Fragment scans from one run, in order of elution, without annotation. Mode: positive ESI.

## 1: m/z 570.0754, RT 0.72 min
98.9762, 6 / 161.0135, 5 / 201.0094, 8 / 219.0209, 33 / 237.0322, 24 / 238.0048, 18 / 240.0212, 8 / 244.9987, 7 /
256.0123, 60 / 262.0065, 7 / 263.0106, 21 / 274.0280, 8 / 280.0127, 100 / 281.0204, 10 / 287.0117, 5 / 298.0231, 52 /
322.0241, 35 / 340.0400, 9 / 346.0255, 7 / 364.0395, 9 / 382.0437, 49 / 383.0545, 7 / 390.0204, 11 / 400.0578, 17 /
406.0522, 9 / 408.0310, 12 / 469.8022, 6 / 504.7793, 5

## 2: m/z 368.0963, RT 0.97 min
143.1080, 5 / 171.1033, 3 / 185.0422, 24 / 188.0731, 3 / 206.0426, 100 / 207.0480, 9 / 207.0662, 8 / 368.0952, 49

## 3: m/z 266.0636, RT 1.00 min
84.9605, 5 / 136.0775, 8 / 147.0442, 52 / 148.0495, 6 / 158.9989, 5 / 160.0391, 7 / 177.0572, 7 / 188.0316, 9 /
192.0661, 5 / 204.1021, 100 / 205.1085, 18 / 220.9086, 4 / 234.0373, 22 / 248.0569, 6 / 266.0633, 69

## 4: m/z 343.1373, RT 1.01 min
85.0294, 4 / 99.0815, 5 / 117.0910, 42 / 118.0957, 5 / 127.0762, 1 / 132.0460, 5 / 140.0689, 1 / 163.0982, 3 /
181.0477, 7 / 181.0853, 2 / 259.1233, 5 / 284.1172, 1 / 302.1239, 6 / 343.1366, 100

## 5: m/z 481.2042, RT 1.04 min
140.0685, 14 / 188.0734, 9 / 259.1225, 9 / 277.1019, 4 / 277.1289, 68 / 278.1319, 13 / 302.1234, 33 / 303.1288, 5 /
319.1160, 5 / 319.1511, 100 / 320.1532, 21 / 481.2013, 28

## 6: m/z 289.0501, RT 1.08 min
84.9605, 9 / 86.0971, 4 / 90.9775, 7 / 127.0389, 16 / 144.1037, 7 / 166.0499, 36 / 173.1286, 10 / 174.0251, 6 /
192.0337, 12 / 206.0505, 4 / 215.0490, 9 / 217.0652, 21 / 235.0750, 11 / 237.9117, 5 / 243.0476, 6 / 257.0302, 8 /
261.0287, 6 / 261.0543, 100 / 262.0580, 16 / 279.0648, 38 / 280.0706, 4 / 289.0539, 12

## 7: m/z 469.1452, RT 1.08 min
110.0607, 4 / 138.0551, 25 / 140.0683, 100 / 152.0726, 5 / 166.0502, 17 / 196.0625, 4 / 203.0730, 5 / 208.0636, 8 /
258.0807, 8 / 290.1080, 7

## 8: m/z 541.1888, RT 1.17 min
123.0431, 5 / 185.0423, 23 / 285.0654, 5 / 285.0942, 100 / 286.0972, 15

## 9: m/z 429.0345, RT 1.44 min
85.0294, 11 / 98.9761, 3 / 166.0524, 8 / 187.1107, 4 / 194.0450, 100 / 195.0506, 4 / 219.0183, 15 / 222.0410, 18 /
237.0315, 10 / 240.0526, 7 / 257.0002, 8 / 268.0455, 24 / 299.0110, 4 / 383.0358, 17 / 401.0479, 12

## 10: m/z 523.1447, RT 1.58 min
80.9919, 1 / 85.0292, 2 / 127.0403, 2 / 164.0357, 2 / 197.0806, 6 / 205.0470, 19 / 248.0563, 3 / 266.0683, 9 /
267.0847, 13 / 279.0497, 2 / 280.0788, 26 / 353.7799, 2 / 359.1359, 2 / 360.1398, 4 / 382.9937, 2 / 431.1000, 2 /
436.8484, 2 / 456.8926, 2 / 523.1417, 100

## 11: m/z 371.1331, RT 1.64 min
85.0656, 4 / 103.0402, 3 / 117.0922, 4 / 159.1016, 12 / 193.1435, 6 / 209.0506, 4 / 209.0786, 100 / 210.0820, 12 /
211.0946, 14 / 371.1310, 32

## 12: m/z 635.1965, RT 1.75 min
185.0422, 38 / 186.0480, 8 / 307.0844, 10 / 308.0876, 3 / 309.0940, 46 / 310.1010, 5 / 349.0898, 100 / 350.0926, 39 /
351.0957, 17 / 353.1279, 9

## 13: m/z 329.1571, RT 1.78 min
85.0297, 9 / 86.0977, 7 / 89.0610, 7 / 97.0298, 4 / 105.0716, 5 / 116.0722, 4 / 120.0827, 21 / 124.0889, 14 /
127.0404, 4 / 130.0877, 4 / 133.0670, 58 / 165.1164, 15 / 166.0529, 17 / 167.0563, 5 / 167.0713, 7 / 167.1078, 6 /
177.0578, 11 / 185.0444, 5 / 203.0356, 8 / 203.0564, 100 / 204.0600, 7 / 207.1279, 9 / 209.0850, 15 / 309.0602, 5 /
327.0717, 5

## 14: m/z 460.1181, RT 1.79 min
85.0286, 10 / 119.1083, 6 / 127.0401, 4 / 140.0683, 15 / 145.0512, 5 / 192.0393, 27 / 193.0470, 7 / 196.0624, 3 /
224.0356, 4 / 224.0557, 77 / 225.0590, 11 / 269.0371, 4 / 287.0478, 4 / 298.0556, 11 / 460.1219, 100

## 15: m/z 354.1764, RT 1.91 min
83.0867, 11 / 85.0296, 7 / 111.0820, 9 / 119.0509, 4 / 129.0929, 4 / 147.0463, 31 / 157.0886, 19 / 175.0995, 100 /
176.1028, 12 / 193.0869, 4

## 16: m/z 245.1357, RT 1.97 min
86.0966, 13 / 87.0997, 1 / 124.0871, 1 / 132.1034, 1 / 245.1360, 100

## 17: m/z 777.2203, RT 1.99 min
110.0601, 4 / 123.0441, 5 / 137.0473, 4 / 138.0551, 4 / 153.0546, 6 / 166.0500, 84 / 167.0535, 7 / 181.0370, 12 /
194.0449, 100 / 195.0484, 10 / 196.0606, 59 / 197.0640, 6 / 212.0555, 37 / 213.0589, 4 / 224.0556, 93 / 225.0594, 12 /
242.0659, 20

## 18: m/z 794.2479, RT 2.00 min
85.0285, 4 / 137.0473, 3 / 153.0546, 5 / 166.0500, 19 / 181.0370, 11 / 194.0449, 20 / 196.0605, 62 / 197.0639, 6 /
212.0554, 11 / 224.0555, 100 / 225.0594, 13 / 242.0659, 46 / 243.0692, 6

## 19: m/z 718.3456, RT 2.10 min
98.0965, 5 / 119.0493, 4 / 155.1180, 11 / 214.1917, 3 / 229.2025, 6 / 251.0702, 6 / 265.0859, 18 / 266.0891, 4 /
450.2388, 3 / 464.2538, 6 / 493.2811, 100 / 494.2843, 39 / 495.2872, 5

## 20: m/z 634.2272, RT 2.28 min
93.0336, 12 / 106.0413, 7 / 121.0649, 14 / 125.0598, 6 / 149.0598, 39 / 150.0632, 4 / 153.0911, 13 / 177.0548, 33 /
178.0582, 4 / 181.0860, 28 / 182.0897, 3 / 198.0526, 10 / 209.0810, 100 / 210.0845, 14 / 216.0634, 25

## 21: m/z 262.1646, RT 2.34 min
84.9599, 100 / 85.0295, 3 / 102.9703, 26 / 120.9809, 12 / 166.0501, 5

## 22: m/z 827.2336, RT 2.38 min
95.0104, 12 / 96.0182, 14 / 97.0261, 13 / 113.0209, 17 / 114.0292, 6 / 125.0210, 13 / 127.0366, 12 / 128.0446, 12 /
141.0522, 13 / 156.0394, 6 / 157.0473, 18 / 158.0552, 10 / 169.0472, 27 / 185.0421, 34 / 186.0497, 13 / 218.0420, 5 /
230.0424, 14 / 231.0476, 33 / 246.0373, 29 / 260.0528, 8 / 266.9822, 9 / 277.0554, 6 / 379.0876, 40 / 380.0916, 8 /
409.0981, 100 / 410.1032, 30 / 440.1163, 26 / 441.1188, 6

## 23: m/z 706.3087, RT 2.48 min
109.0293, 4 / 123.0455, 5 / 127.0392, 21 / 140.0683, 100 / 149.0607, 7 / 155.0727, 12 / 167.0728, 12 / 173.0616, 4 /
177.0554, 6 / 181.0883, 4 / 187.0782, 10 / 209.0814, 19 / 210.0885, 5 / 233.0813, 23 / 246.0928, 4 / 263.0960, 11 /
281.1058, 5 / 327.1279, 14 / 343.1225, 5 / 355.1231, 5 / 357.1399, 16 / 359.1368, 10 / 371.1754, 10 / 375.1445, 80 /
376.1476, 18 / 385.1354, 13 / 403.1392, 35 / 404.1479, 8

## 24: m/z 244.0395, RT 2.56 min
86.0966, 6 / 121.1023, 3 / 166.0519, 3 / 179.9970, 22 / 198.0074, 100 / 199.0110, 8 / 216.0182, 16 / 240.0221, 3

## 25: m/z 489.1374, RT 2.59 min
85.0292, 1 / 97.0289, 1 / 107.0869, 1 / 117.0919, 1 / 127.0400, 1 / 131.0867, 1 / 140.0685, 13 / 147.0452, 1 /
166.0513, 1 / 177.0560, 1 / 194.0466, 1 / 217.0493, 1 / 232.0708, 22 / 233.0771, 8 / 275.0215, 1 / 279.0471, 8 /
280.0554, 1 / 299.0239, 1 / 309.2337, 1 / 327.1826, 1 / 327.2197, 3 / 329.1395, 1 / 347.0985, 1 / 458.1273, 3 /
459.1338, 2 / 489.1369, 100

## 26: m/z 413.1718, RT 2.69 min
89.0601, 4 / 104.9929, 3 / 109.0292, 3 / 207.1381, 3 / 251.1018, 4 / 251.1253, 100 / 252.1293, 16 / 253.1449, 7 /
289.1041, 11

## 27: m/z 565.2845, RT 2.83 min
331.2087, 43 / 332.2121, 9 / 403.2303, 100 / 404.2336, 23 / 405.2364, 3 / 565.2833, 25

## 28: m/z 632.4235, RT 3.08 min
85.0289, 4 / 87.0448, 5 / 115.0761, 4 / 117.0910, 100 / 118.0950, 5 / 127.0402, 5 / 140.0701, 16 / 145.0504, 4 /
175.1328, 45 / 233.1786, 20 / 251.1892, 6 / 310.1816, 3 / 315.9095, 3 / 407.1577, 4 / 425.3098, 36 / 426.3179, 7 /
447.3543, 7 / 482.2519, 3

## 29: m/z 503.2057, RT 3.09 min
81.0338, 5 / 89.0598, 35 / 125.0981, 4 / 127.0394, 4 / 133.0874, 23 / 140.0698, 4 / 141.0536, 4 / 166.0520, 5 /
177.1140, 5 / 223.0980, 17 / 241.1053, 40 / 341.1572, 100 / 342.1672, 22 / 343.1606, 5 / 347.1007, 23

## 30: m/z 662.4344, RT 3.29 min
85.0286, 4 / 99.0804, 5 / 115.0753, 8 / 117.0910, 100 / 118.0943, 6 / 175.1329, 45 / 176.1362, 5 / 233.1748, 14 /
251.1849, 3 / 291.2209, 3 / 309.2261, 4 / 447.3464, 6 / 483.3521, 11 / 484.3549, 3

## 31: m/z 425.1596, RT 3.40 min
90.9772, 5 / 95.0866, 1 / 140.0684, 1 / 167.8417, 2 / 220.9359, 4 / 232.0720, 2 / 232.9314, 7 / 250.9400, 2 /
263.1612, 25 / 264.1663, 2 / 280.1040, 16 / 404.7930, 2 / 408.1617, 2 / 425.1646, 100

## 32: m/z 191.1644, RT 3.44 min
100.0253, 3 / 105.0700, 44 / 105.9629, 33 / 107.9601, 25 / 110.0096, 6 / 115.0550, 4 / 116.9661, 21 / 128.0192, 48 /
129.0215, 4 / 133.0648, 100 / 139.9823, 37 / 140.0317, 11 / 140.9846, 3 / 146.0310, 8 / 151.9511, 4 / 161.0598, 92 /
164.0720, 5 / 165.0635, 40 / 167.9644, 11 / 167.9793, 53 / 168.0273, 4 / 168.9781, 4

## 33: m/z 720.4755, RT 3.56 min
99.0806, 4 / 101.0973, 4 / 115.0754, 10 / 117.0910, 100 / 118.0944, 7 / 140.0682, 13 / 175.1329, 47 / 176.1368, 4 /
233.1746, 16 / 291.2168, 5 / 447.3479, 8 / 541.3929, 6

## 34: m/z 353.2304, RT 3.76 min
81.0703, 1 / 107.0497, 1 / 119.0503, 2 / 124.0883, 1 / 147.0441, 15 / 148.0881, 1 / 163.1134, 1 / 177.1292, 1 /
184.1363, 1 / 230.1403, 5 / 271.1006, 1 / 277.0884, 1 / 308.8984, 3 / 321.0807, 2 / 335.2237, 1 / 353.2299, 100

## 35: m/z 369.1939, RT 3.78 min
81.0705, 7 / 83.0495, 4 / 96.0035, 4 / 123.1180, 6 / 124.0869, 100 / 147.0440, 40 / 229.0773, 6 / 232.9332, 3 /
251.0972, 5 / 269.1098, 19 / 351.1900, 14 / 369.1939, 36

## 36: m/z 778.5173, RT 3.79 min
101.0971, 5 / 115.0752, 14 / 117.0910, 100 / 118.0956, 7 / 147.0438, 14 / 175.1331, 36 / 176.1382, 5 / 184.0733, 24 /
233.1743, 19 / 447.3470, 8

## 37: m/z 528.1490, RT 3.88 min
131.0486, 6 / 131.0717, 39 / 133.1026, 11 / 140.0696, 12 / 147.0453, 22 / 169.0474, 100 / 170.0521, 9 / 201.0541, 9 /
269.0361, 8 / 303.0881, 14 / 304.0933, 7 / 367.6844, 8 / 377.3825, 7 / 497.1370, 32 / 498.1412, 7

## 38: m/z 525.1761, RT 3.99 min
119.0505, 14 / 140.0693, 5 / 147.0441, 100 / 148.0487, 7 / 179.0732, 14 / 181.0497, 27 / 182.0553, 4 / 193.0887, 3 /
207.0653, 45 / 208.0707, 4 / 269.0837, 4 / 301.1095, 3 / 329.1010, 26 / 330.1098, 6 / 333.1381, 15 / 361.1319, 7

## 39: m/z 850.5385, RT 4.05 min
95.0863, 4 / 103.0753, 13 / 117.0910, 9 / 131.0703, 100 / 132.0753, 7 / 175.1350, 5 / 189.1152, 5 / 447.3544, 5 /
575.5038, 16

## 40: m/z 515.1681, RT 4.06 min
95.9168, 3 / 103.0554, 12 / 105.0710, 11 / 131.0492, 100 / 131.0716, 3 / 132.0537, 5 / 133.0659, 5 / 143.0181, 3 /
147.0439, 19 / 161.0600, 35 / 162.0645, 4 / 163.0759, 45 / 177.0569, 5 / 185.0600, 17 / 293.1203, 3 / 351.1264, 16

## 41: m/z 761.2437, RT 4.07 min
119.0504, 8 / 120.9675, 5 / 147.0440, 100 / 148.0494, 13 / 181.0522, 11 / 184.0733, 20 / 186.0793, 3 / 207.0686, 9 /
371.1132, 24 / 372.1227, 6

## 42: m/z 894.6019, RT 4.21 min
84.0920, 3 / 99.0814, 4 / 115.0696, 4 / 115.0769, 16 / 117.0910, 100 / 147.0454, 12 / 157.1247, 4 / 175.1329, 38 /
233.1764, 7 / 387.4117, 4 / 447.3540, 8 / 554.9395, 4 / 826.2041, 4

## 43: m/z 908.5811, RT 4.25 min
103.0754, 15 / 117.0912, 14 / 131.0703, 100 / 132.0748, 7 / 147.0460, 8 / 175.1342, 4 / 177.0554, 5 / 189.1138, 4 /
447.3522, 7

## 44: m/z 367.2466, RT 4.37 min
84.0814, 6 / 90.9768, 16 / 95.0864, 7 / 105.0706, 6 / 107.0863, 5 / 123.1178, 11 / 189.1698, 6 / 248.2960, 6 /
271.2672, 7 / 275.2023, 7 / 283.1717, 6 / 286.1502, 6 / 367.2458, 100

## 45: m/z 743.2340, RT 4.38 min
91.0543, 5 / 107.0491, 9 / 119.0492, 11 / 147.0441, 100 / 148.0472, 9 / 167.0703, 34 / 168.0755, 3 / 181.0494, 32 /
201.0547, 10 / 205.0891, 4 / 229.0536, 3 / 233.0812, 15 / 261.0751, 9 / 387.1436, 26 / 388.1472, 6 / 415.1389, 24 /
416.1402, 6 / 601.5258, 4

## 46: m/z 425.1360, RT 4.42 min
90.9776, 2 / 91.0547, 1 / 107.0503, 3 / 119.0507, 2 / 147.0440, 20 / 148.0495, 2 / 167.0703, 8 / 187.0780, 2 /
220.9378, 2 / 232.9323, 2 / 239.0224, 7 / 250.9422, 1 / 257.0328, 4 / 288.9245, 1 / 425.1359, 100

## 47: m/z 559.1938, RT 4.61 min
105.0699, 14 / 107.0491, 14 / 133.0648, 21 / 149.0615, 7 / 161.0597, 100 / 162.0633, 14 / 191.0704, 18 / 193.0858, 55 /
194.0920, 7 / 215.0708, 9 / 395.1456, 13

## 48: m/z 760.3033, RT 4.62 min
86.0965, 10 / 107.0503, 4 / 119.0507, 5 / 125.0012, 6 / 147.0441, 56 / 148.0492, 4 / 167.0701, 7 / 184.0734, 100 /
185.0771, 15 / 186.0802, 4 / 229.0901, 5 / 351.1232, 6 / 383.1488, 46 / 384.1510, 7

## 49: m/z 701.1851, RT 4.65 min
119.0501, 7 / 147.0441, 100 / 148.0493, 8 / 181.0521, 16 / 184.0752, 3 / 331.0872, 14 / 332.0883, 3 / 371.1127, 24 /
372.1216, 4

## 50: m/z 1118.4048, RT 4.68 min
91.0552, 5 / 119.0493, 11 / 147.0441, 100 / 148.0474, 9 / 167.0703, 10 / 181.0522, 4 / 245.0579, 4 / 245.0808, 78 /
246.0839, 13 / 307.1008, 4 / 335.0966, 4 / 339.1228, 7 / 349.1124, 4 / 367.1169, 13 / 368.1300, 5 / 381.1338, 10 /
399.1433, 17 / 400.1562, 5 / 417.1533, 6 / 563.1942, 9 / 573.2253, 4

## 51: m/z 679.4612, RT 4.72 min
89.0605, 3 / 105.9126, 1 / 133.0871, 1 / 147.0459, 3 / 184.0753, 1 / 551.5142, 2 / 559.7595, 1 / 679.4606, 100

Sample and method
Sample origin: Zea mays with Bacillus subtilis
MS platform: Q-Exactive
Preparation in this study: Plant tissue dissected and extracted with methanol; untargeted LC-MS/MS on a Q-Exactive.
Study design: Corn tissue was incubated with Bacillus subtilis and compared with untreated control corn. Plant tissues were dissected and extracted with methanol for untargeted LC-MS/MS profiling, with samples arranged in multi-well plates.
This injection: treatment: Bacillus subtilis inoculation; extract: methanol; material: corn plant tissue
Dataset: Corn-Bacillus Interaction V
Accession: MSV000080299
